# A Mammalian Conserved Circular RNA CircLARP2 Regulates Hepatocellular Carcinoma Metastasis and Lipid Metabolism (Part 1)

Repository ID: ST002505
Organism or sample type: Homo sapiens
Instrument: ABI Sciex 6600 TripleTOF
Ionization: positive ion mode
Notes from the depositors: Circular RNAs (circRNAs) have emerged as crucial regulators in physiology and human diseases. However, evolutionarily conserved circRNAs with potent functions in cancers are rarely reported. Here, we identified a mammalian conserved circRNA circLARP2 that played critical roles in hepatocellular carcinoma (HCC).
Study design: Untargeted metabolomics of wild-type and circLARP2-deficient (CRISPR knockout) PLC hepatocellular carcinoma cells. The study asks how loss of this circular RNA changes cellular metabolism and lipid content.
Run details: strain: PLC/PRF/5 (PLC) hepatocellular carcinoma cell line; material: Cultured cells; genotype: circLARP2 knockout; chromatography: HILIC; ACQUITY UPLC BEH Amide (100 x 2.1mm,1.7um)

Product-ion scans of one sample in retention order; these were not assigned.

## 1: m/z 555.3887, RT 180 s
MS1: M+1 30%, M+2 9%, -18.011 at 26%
548.350, 4
448.044, 4
446.071, 4
395.047, 4
340.049, 4
338.039, 8
285.053, 4
184.076, 100
179.036, 4
133.083, 4
124.992, 4
105.103, 4
104.110, 4
86.091, 4

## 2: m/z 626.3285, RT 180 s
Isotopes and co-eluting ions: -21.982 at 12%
362.071, 100
361.082, 13
344.067, 39
339.301, 26
288.045, 19
288.031, 19
266.093, 19
264.253, 6
208.089, 6
184.076, 6
184.065, 6
109.102, 6
104.100, 6
81.064, 6

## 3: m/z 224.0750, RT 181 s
192.046, 40
178.084, 20
164.051, 100
122.034, 40
121.051, 20
119.037, 40
113.035, 40
107.060, 20
84.041, 40
72.044, 40
68.021, 20
55.020, 80
45.031, 20

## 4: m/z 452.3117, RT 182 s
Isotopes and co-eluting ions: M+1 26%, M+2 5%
311.269, 15
311.254, 15
280.292, 23
240.097, 31
184.086, 15
184.065, 23
181.023, 23
125.005, 15
124.999, 15
111.106, 8
104.104, 100
98.921, 8
86.099, 38
60.082, 15

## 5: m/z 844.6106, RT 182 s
844.621, 100
841.964, 4
682.568, 2
682.554, 2
682.532, 2
578.464, 2
578.406, 2
520.519, 8
520.480, 2
504.521, 4
502.537, 6
502.481, 6
490.489, 2
264.269, 6

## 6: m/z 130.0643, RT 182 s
130.067, 100
128.054, 30
103.050, 30
102.041, 30
84.079, 15
84.041, 15
77.043, 76
51.026, 15

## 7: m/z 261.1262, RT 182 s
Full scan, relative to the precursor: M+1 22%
158.117, 29
158.101, 85
141.073, 29
116.014, 29
112.117, 44
100.112, 44
99.029, 29
97.056, 44
96.058, 100
70.060, 15
61.009, 15
58.993, 15
58.068, 15
57.066, 15

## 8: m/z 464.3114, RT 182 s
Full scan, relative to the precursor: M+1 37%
464.307, 50
446.323, 75
446.285, 50
390.272, 25
310.310, 50
292.316, 100
292.304, 50
292.285, 75
112.891, 25
86.093, 25
44.049, 50

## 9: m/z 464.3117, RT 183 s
446.297, 75
390.272, 50
310.318, 100
310.296, 25
309.333, 25
292.321, 25
292.304, 100
292.289, 75
155.012, 25
112.894, 50
44.048, 25

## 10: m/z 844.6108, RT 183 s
844.613, 100
841.969, 3
717.556, 3
717.534, 3
520.519, 7
504.483, 1
502.515, 4
502.500, 20
501.486, 1
490.483, 1
282.286, 1
264.262, 6
256.274, 1
184.078, 3

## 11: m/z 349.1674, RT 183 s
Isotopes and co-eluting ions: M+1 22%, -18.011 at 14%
206.125, 100
144.056, 9
144.044, 26
124.081, 17
122.069, 99
112.892, 9
85.063, 9

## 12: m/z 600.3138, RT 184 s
600.310, 100
550.363, 9
362.087, 42
344.075, 23
344.054, 9
339.291, 9
313.268, 9
288.048, 14
262.058, 23
184.072, 14
177.118, 9
133.089, 9
133.079, 9
104.104, 23

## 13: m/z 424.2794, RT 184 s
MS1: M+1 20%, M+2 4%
424.281, 50
406.267, 25
350.239, 25
270.275, 100
252.274, 100
239.141, 25
184.065, 25
136.058, 25
96.923, 25
89.063, 50
89.055, 25
44.052, 50

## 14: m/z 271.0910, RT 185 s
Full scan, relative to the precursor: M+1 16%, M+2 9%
225.127, 8
139.051, 93
136.059, 8
122.025, 100
97.027, 8
96.919, 8
85.026, 24
57.030, 16
55.015, 8
43.020, 8

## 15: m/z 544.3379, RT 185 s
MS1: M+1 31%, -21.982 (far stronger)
544.344, 75
526.329, 20
184.076, 100
104.109, 91
86.095, 5

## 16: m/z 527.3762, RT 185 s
509.371, 14
509.358, 14
386.279, 100
385.280, 21
385.255, 14
312.120, 14
186.074, 21
185.075, 14
184.074, 34
184.063, 14
105.107, 21
104.103, 28
45.052, 7
44.048, 21

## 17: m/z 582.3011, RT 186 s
564.312, 7
564.286, 14
546.358, 14
546.322, 7
528.348, 14
524.383, 14
524.360, 7
488.263, 7
244.007, 7
184.074, 20
112.891, 7
104.104, 100

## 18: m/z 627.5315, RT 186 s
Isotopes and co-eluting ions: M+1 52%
363.088, 30
362.092, 22
341.315, 100
340.309, 15
339.283, 30
339.267, 15
266.111, 15
265.248, 15
203.178, 30
157.094, 22
131.085, 15
105.067, 15
104.113, 15
81.070, 15

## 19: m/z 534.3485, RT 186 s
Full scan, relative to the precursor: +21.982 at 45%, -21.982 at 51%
534.341, 9
522.354, 100
504.344, 17
184.074, 41
104.106, 89

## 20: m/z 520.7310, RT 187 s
502.333, 15
184.072, 100
125.000, 4
104.109, 74
86.096, 6
60.080, 4

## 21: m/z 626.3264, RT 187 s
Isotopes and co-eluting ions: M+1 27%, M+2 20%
626.326, 100
362.082, 51
344.083, 13
343.078, 3
340.285, 9
339.291, 10
339.270, 7
303.007, 3
284.991, 4
266.093, 8
208.083, 3
203.174, 3
104.104, 3
93.069, 4

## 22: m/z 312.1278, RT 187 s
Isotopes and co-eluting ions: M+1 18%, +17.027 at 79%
180.090, 100
177.058, 12
176.055, 18
174.053, 12
136.071, 12
136.058, 18
131.035, 6
130.046, 12
130.037, 6
129.054, 6
128.057, 12
128.048, 30
100.036, 12
96.076, 6

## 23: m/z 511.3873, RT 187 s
493.341, 16
492.321, 3
492.299, 3
259.111, 7
186.082, 7
185.079, 19
184.067, 100
136.058, 3
124.997, 7
105.108, 25
104.109, 91
87.094, 3
86.093, 7
60.080, 3

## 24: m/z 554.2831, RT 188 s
536.276, 7
496.345, 11
496.327, 7
413.322, 9
285.046, 5
242.033, 5
242.020, 7
230.052, 5
184.067, 7
181.033, 5
179.038, 7
177.041, 5
104.106, 100
60.080, 5

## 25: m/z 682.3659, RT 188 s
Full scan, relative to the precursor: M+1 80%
682.360, 35
646.168, 9
574.308, 9
496.342, 9
496.323, 9
478.320, 44
292.141, 9
290.139, 100
289.134, 9
262.136, 9
184.065, 9
172.121, 9
104.106, 17

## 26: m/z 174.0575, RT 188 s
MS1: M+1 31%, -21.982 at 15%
130.072, 100
118.062, 50
114.058, 50

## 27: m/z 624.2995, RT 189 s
395.308, 33
385.366, 33
385.344, 67
369.119, 33
362.074, 100
324.014, 33
313.124, 33
234.145, 33
221.066, 33
184.076, 33
184.067, 33
147.060, 33
104.103, 33
86.098, 33

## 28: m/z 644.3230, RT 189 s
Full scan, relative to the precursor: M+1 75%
626.351, 31
626.330, 63
626.277, 31
570.247, 31
459.274, 47
332.044, 16
252.096, 100
252.080, 47
230.152, 16
177.109, 16
133.089, 31
133.076, 16
89.064, 16
89.054, 16

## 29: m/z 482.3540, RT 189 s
464.317, 10
341.292, 7
184.072, 84
104.109, 100
86.099, 9

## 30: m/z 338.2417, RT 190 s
163.148, 100
110.075, 100
97.067, 67
95.085, 100
83.080, 67
81.073, 67
81.066, 67
72.080, 67
71.038, 67
69.066, 67
67.054, 100
57.069, 67
55.052, 67
43.056, 67

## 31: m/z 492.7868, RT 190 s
474.314, 16
474.287, 13
236.248, 7
185.077, 7
184.072, 100
166.066, 7
136.068, 3
136.059, 7
124.999, 7
105.099, 3
104.106, 78
86.094, 7
71.069, 3
60.079, 7

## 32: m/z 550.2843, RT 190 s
550.278, 100
532.375, 67
507.258, 100
497.078, 67
489.255, 100
489.217, 67
258.827, 33
221.079, 33
184.067, 67
177.037, 67
104.106, 67
88.059, 33
71.043, 33
71.036, 67

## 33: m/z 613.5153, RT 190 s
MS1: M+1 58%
613.507, 100
355.078, 11
355.052, 11
339.304, 11
327.283, 22
269.227, 11
223.080, 11
203.180, 22
107.083, 11

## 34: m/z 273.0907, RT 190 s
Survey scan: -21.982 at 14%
271.067, 50
255.094, 100
255.060, 50
203.100, 50
173.086, 50
153.999, 50
124.039, 50
96.919, 100
57.031, 50
45.031, 50

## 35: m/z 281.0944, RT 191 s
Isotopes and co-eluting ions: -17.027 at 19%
178.080, 33
178.063, 67
161.041, 33
144.080, 33
136.056, 33
135.033, 100
132.078, 33
120.074, 33
104.054, 67
88.014, 33
56.052, 33

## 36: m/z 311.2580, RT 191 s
218.049, 25
218.034, 100
176.066, 25
130.065, 25
130.056, 50
97.099, 25
71.035, 25

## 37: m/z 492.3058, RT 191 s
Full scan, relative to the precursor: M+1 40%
492.299, 55
474.305, 11
474.289, 17
313.271, 11
258.119, 6
236.240, 6
184.074, 100
104.109, 41
86.095, 11

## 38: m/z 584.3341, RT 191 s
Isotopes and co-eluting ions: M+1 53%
584.325, 60
566.327, 24
566.310, 24
494.327, 92
494.299, 24
476.354, 24
476.327, 24
476.305, 60
184.086, 60
184.072, 100
177.116, 12
124.995, 12
104.109, 60
86.095, 12

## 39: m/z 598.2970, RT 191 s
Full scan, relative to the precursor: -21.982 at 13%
580.294, 9
580.246, 9
362.092, 100
344.086, 9
344.062, 28
343.072, 9
308.741, 9
288.043, 9
266.091, 19
208.079, 9
184.067, 9
86.100, 9

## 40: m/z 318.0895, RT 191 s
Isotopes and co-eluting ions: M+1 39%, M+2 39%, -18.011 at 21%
300.067, 33
144.007, 33
130.059, 100
130.051, 33
116.010, 33
58.993, 33

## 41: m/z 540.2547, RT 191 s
479.202, 25
479.171, 25
399.265, 25
327.209, 25
308.775, 25
308.760, 50
306.756, 25
238.031, 25
184.069, 75
177.108, 25
133.083, 25
112.892, 25
104.104, 100
96.916, 25

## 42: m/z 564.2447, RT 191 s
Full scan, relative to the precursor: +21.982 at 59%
546.214, 33
521.196, 100
520.330, 67
503.209, 33
503.171, 67
310.100, 67
184.063, 33
96.922, 100
89.053, 33

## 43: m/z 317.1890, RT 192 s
272.170, 50
271.090, 50
254.161, 100
254.150, 50
128.095, 50

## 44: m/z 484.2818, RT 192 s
343.320, 40
343.293, 20
341.305, 20
308.750, 20
185.075, 20
184.078, 20
166.067, 20
106.113, 20
105.115, 40
105.110, 60
104.111, 100
44.048, 40

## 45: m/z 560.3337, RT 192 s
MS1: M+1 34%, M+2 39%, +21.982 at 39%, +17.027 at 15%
560.327, 100
542.325, 50
542.312, 100
542.044, 50
499.188, 50
463.209, 50
184.074, 50
104.101, 100

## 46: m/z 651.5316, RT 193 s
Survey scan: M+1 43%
651.536, 100
341.315, 8
341.299, 5
201.168, 5
137.130, 5
121.106, 5
109.104, 5
97.099, 5
95.087, 5
91.052, 3
77.038, 3
69.071, 3
67.051, 3
55.049, 3

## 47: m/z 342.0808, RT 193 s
296.071, 50
122.997, 100
103.052, 50
71.035, 100

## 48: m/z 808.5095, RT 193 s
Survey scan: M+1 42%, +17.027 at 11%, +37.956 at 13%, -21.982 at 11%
623.508, 100

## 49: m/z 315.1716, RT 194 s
252.124, 100
210.082, 50
157.103, 50
121.091, 50
107.085, 50
86.093, 50
81.068, 50
80.951, 50
80.942, 50

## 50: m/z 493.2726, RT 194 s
423.213, 5
186.114, 8
184.072, 100
136.082, 5
86.093, 5

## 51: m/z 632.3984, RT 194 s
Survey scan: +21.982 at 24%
467.334, 100
356.281, 50
348.151, 50
339.265, 100
276.132, 50
257.118, 50
200.103, 100

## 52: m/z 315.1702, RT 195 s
252.145, 50
133.036, 50
80.946, 100
79.050, 50

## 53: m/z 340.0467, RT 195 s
122.101, 33
107.083, 67
107.050, 33
100.113, 33
95.084, 33
90.054, 33
88.062, 67
73.031, 33
71.035, 100
57.067, 33
55.049, 33

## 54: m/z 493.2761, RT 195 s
493.272, 11
186.120, 9
184.071, 100
156.076, 4
86.099, 4

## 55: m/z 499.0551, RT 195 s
187.080, 100
184.072, 100
179.034, 100
136.051, 100

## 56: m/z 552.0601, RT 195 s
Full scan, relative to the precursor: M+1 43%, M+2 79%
499.057, 100
446.039, 100
391.041, 100
338.042, 67
338.026, 67
336.063, 67
336.042, 67
285.044, 67
283.054, 67
230.041, 67
184.069, 67
179.044, 67
177.043, 67
71.036, 67

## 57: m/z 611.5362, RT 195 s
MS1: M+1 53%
611.545, 100
121.100, 18
119.080, 18
111.111, 35
107.083, 18
97.098, 52
95.082, 18
85.100, 35
83.091, 52
81.067, 18
71.087, 35
69.072, 18
69.064, 52
57.068, 18

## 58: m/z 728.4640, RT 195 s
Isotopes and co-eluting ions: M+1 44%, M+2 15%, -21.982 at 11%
728.473, 100
611.493, 6

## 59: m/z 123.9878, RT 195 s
83.053, 50
62.005, 100
42.034, 50

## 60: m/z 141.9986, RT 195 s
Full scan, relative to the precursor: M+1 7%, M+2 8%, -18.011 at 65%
62.005, 94
44.050, 100
